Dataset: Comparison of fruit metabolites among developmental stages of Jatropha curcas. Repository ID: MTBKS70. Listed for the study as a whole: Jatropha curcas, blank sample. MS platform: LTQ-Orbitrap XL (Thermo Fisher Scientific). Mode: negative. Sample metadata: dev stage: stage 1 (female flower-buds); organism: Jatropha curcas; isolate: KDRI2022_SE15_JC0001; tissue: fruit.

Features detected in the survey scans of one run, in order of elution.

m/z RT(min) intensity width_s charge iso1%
844.859 5.03 5.6e5 19 2 62
673.889 5.03 5.1e5 21 - -
390.934 5.03 5.0e5 24 - -
502.418 5.03 3.8e5 24 1 43
788.868 5.03 3.5e5 16 - -
672.390 5.03 3.2e5 19 - -
615.399 5.03 2.7e5 19 - -
774.371 5.03 2.6e5 19 1 57
888.352 5.03 2.3e5 14 1 67
1072.820 5.03 2.0e5 17 - -
544.412 5.03 1.9e5 19 - -
759.874 5.03 1.9e5 19 - -
1016.330 5.03 1.8e5 16 1 95
900.849 5.03 1.7e5 19 2 144
717.380 5.03 1.7e5 19 2 78
600.902 5.03 1.7e5 17 - -
842.859 5.03 1.6e5 19 2 77
987.834 5.03 1.6e5 11 - -
874.853 5.03 1.6e5 14 - -
1035.159 5.03 1.5e5 13 - -
889.851 5.03 1.5e5 14 2 56
516.896 5.03 1.4e5 16 - -
159.979 5.06 1.2e6 28 1 11
130.984 5.06 1.2e6 28 1 11
945.342 5.06 1.8e5 17 2 85
102.989 5.06 1.6e5 26 - -
303.912 5.09 1.6e5 13 - -
394.893 5.11 1.0e6 7 - -
512.832 5.11 4.6e5 5 - -
164.935 5.14 9.2e5 9 1 11
302.882 5.14 7.8e5 9 - -
336.833 5.17 1.2e6 5 - -
450.813 5.17 9.0e5 5 1 37
382.838 5.17 6.9e5 9 1 23
502.775 5.17 5.9e5 5 - -
284.871 5.17 4.6e5 7 - -
136.940 5.17 1.7e5 10 - -
514.044 5.17 1.6e5 5 - -
384.904 5.17 1.5e5 10 - -
325.848 5.20 6.6e5 7 2 36
554.736 5.20 4.4e5 7 - -
566.005 5.20 4.4e5 7 - -
216.897 5.20 4.0e5 9 - -
326.847 5.20 3.1e5 7 - -
276.865 5.20 2.9e5 7 - -
438.863 5.20 1.9e5 7 - -
438.931 5.20 1.6e5 10 - -
577.825 5.20 1.6e5 7 - -
436.865 5.20 1.6e5 9 - -
532.767 5.23 6.3e5 7 1 28
338.988 5.23 4.2e5 16 - -
457.888 5.23 3.9e5 9 - -
761.940 5.23 1.7e5 9 - -
560.932 5.23 1.6e5 7 - -
265.880 5.23 1.5e5 5 - -
196.923 5.26 9.9e5 9 - -
438.999 5.26 8.2e5 9 - -
536.966 5.26 5.4e5 7 - -
435.919 5.26 5.2e5 7 - -
558.936 5.26 4.8e5 7 - -
656.903 5.26 3.1e5 7 1 14
711.355 5.26 2.8e5 10 1 34
436.955 5.26 2.4e5 9 - -
294.890 5.26 1.6e5 7 - -
195.927 5.26 1.5e5 7 - -
510.798 5.26 1.4e5 7 - -
316.929 5.29 1.0e6 10 1 9
695.073 5.29 6.0e5 7 - -
1197.647 5.29 5.7e5 12 1 75
927.286 5.29 5.6e5 10 1 33
162.954 5.29 3.7e5 18 - -
264.967 5.29 3.4e5 21 1 13
196.931 5.29 1.6e5 9 - -
216.909 5.31 1.2e6 7 - -
597.106 5.31 1.1e6 7 1 21
314.876 5.31 6.0e5 5 - -
160.956 5.31 5.7e5 18 - -
222.956 5.31 2.4e5 19 - -
440.928 5.31 1.6e5 12 - -
300.870 5.34 8.7e5 5 - -
352.832 5.34 7.8e5 7 - -
234.879 5.34 3.6e5 7 - -
354.885 5.34 2.1e5 9 - -
356.882 5.34 1.4e5 7 - -
406.761 5.37 7.5e5 7 - -
248.908 5.37 7.0e5 9 - -
182.919 5.37 4.2e5 9 - -
349.105 5.37 2.7e5 11 - -
182.917 5.37 2.5e5 9 - -
484.024 5.37 2.4e5 7 - -
270.839 5.37 2.2e5 7 - -
286.864 5.40 8.1e5 7 - -
370.825 5.40 6.6e5 9 - -
476.717 5.40 5.2e5 7 - -
392.756 5.40 4.9e5 7 - -
438.761 5.40 4.1e5 7 - -
266.880 5.40 3.6e5 7 - -
544.704 5.40 3.5e5 7 - -
348.844 5.40 2.3e5 7 - -
470.760 5.43 1.2e6 7 - -
554.722 5.43 8.7e5 7 - -
638.683 5.43 6.4e5 9 - -
454.787 5.43 5.1e5 9 - -
304.836 5.43 4.5e5 9 - -
388.798 5.43 4.5e5 7 - -
538.748 5.43 4.2e5 7 - -
472.759 5.43 3.9e5 7 - -
556.720 5.43 3.9e5 9 - -
622.709 5.43 3.6e5 7 - -
806.605 5.43 3.6e5 7 - -
640.681 5.43 3.5e5 9 - -
706.670 5.43 3.4e5 7 - -
724.642 5.43 3.0e5 5 - -
874.594 5.43 2.5e5 9 - -
708.669 5.43 2.1e5 7 - -
540.746 5.43 1.8e5 7 - -
792.629 5.43 1.7e5 7 - -
624.707 5.43 1.6e5 7 - -
1044.518 5.43 1.4e5 10 - -
876.591 5.43 1.4e5 7 - -
304.920 5.43 1.4e5 11 - -
196.947 5.46 7.9e5 14 - -
722.644 5.46 4.1e5 9 - -
432.063 5.46 3.1e5 12 - -
366.867 5.46 2.5e5 10 - -
808.603 5.46 2.3e5 7 - -
892.564 5.46 2.0e5 7 - -
302.923 5.46 1.8e5 16 - -
432.856 5.46 1.8e5 10 - -
516.817 5.46 1.7e5 9 - -
976.525 5.46 1.6e5 7 - -
516.024 5.46 1.4e5 12 - -
448.830 5.49 1.2e6 10 - -
532.791 5.49 9.1e5 10 1 7
800.649 5.49 8.8e5 9 1 19
342.983 5.49 7.9e5 9 1 6
616.753 5.49 6.8e5 10 1 8
884.610 5.49 6.7e5 9 1 21
700.714 5.49 6.0e5 10 - -
784.675 5.49 4.7e5 9 1 21
868.636 5.49 3.8e5 10 - -
450.829 5.49 3.1e5 12 - -
702.712 5.49 3.0e5 9 - -
632.823 5.49 3.0e5 9 - -
952.598 5.49 2.5e5 7 1 25
870.635 5.49 2.4e5 9 - -
1036.560 5.49 2.2e5 7 - -
800.745 5.49 1.9e5 7 - -
1038.557 5.49 1.9e5 7 - -
552.761 5.49 1.8e5 9 - -
464.900 5.49 1.7e5 7 - -
1138.493 5.49 1.7e5 7 - -
600.779 5.49 1.5e5 9 - -
793.661 5.49 1.5e5 7 - -
282.906 5.49 1.5e5 10 - -
716.688 5.52 1.2e6 9 - -
333.059 5.52 9.4e5 9 - -
718.686 5.52 7.3e5 9 - -
426.944 5.52 6.8e5 9 1 9
241.012 5.52 6.0e5 7 - -
510.906 5.52 4.5e5 7 - -
968.572 5.52 4.3e5 9 - -
603.002 5.52 4.2e5 7 - -
970.570 5.52 3.2e5 9 - -
594.867 5.52 2.9e5 7 - -
1052.532 5.52 2.8e5 9 - -
1054.531 5.52 2.8e5 9 - -
686.964 5.52 2.6e5 7 - -
716.784 5.52 2.5e5 9 - -
545.969 5.52 2.2e5 9 - -
462.008 5.52 1.9e5 9 - -
468.800 5.52 1.8e5 10 - -
384.839 5.52 1.7e5 10 - -
629.930 5.52 1.7e5 9 - -
713.892 5.52 1.6e5 7 - -
750.682 5.52 1.6e5 7 - -
508.013 5.52 1.6e5 9 - -
720.683 5.52 1.5e5 9 - -
709.700 5.52 1.5e5 7 - -
804.644 5.52 1.5e5 7 - -
888.606 5.52 1.4e5 7 - -
305.027 5.52 1.4e5 9 - -
708.701 5.52 1.4e5 7 - -
302.135 5.55 6.1e5 10 1 11
340.091 5.55 4.8e5 10 - -
424.052 5.55 3.7e5 10 - -
1058.498 5.55 1.9e5 9 - -
638.693 5.58 7.4e5 7 - -
722.654 5.58 6.7e5 9 1 14
554.731 5.58 6.1e5 7 - -
806.616 5.58 4.7e5 9 - -
332.879 5.58 4.0e5 9 - -
684.698 5.58 3.8e5 9 - -
416.840 5.58 3.8e5 9 - -
602.735 5.58 3.7e5 9 - -
640.690 5.58 3.4e5 7 - -
890.576 5.58 2.9e5 7 - -
706.679 5.58 2.5e5 7 - -
500.801 5.58 2.5e5 9 - -
556.729 5.58 2.2e5 7 - -
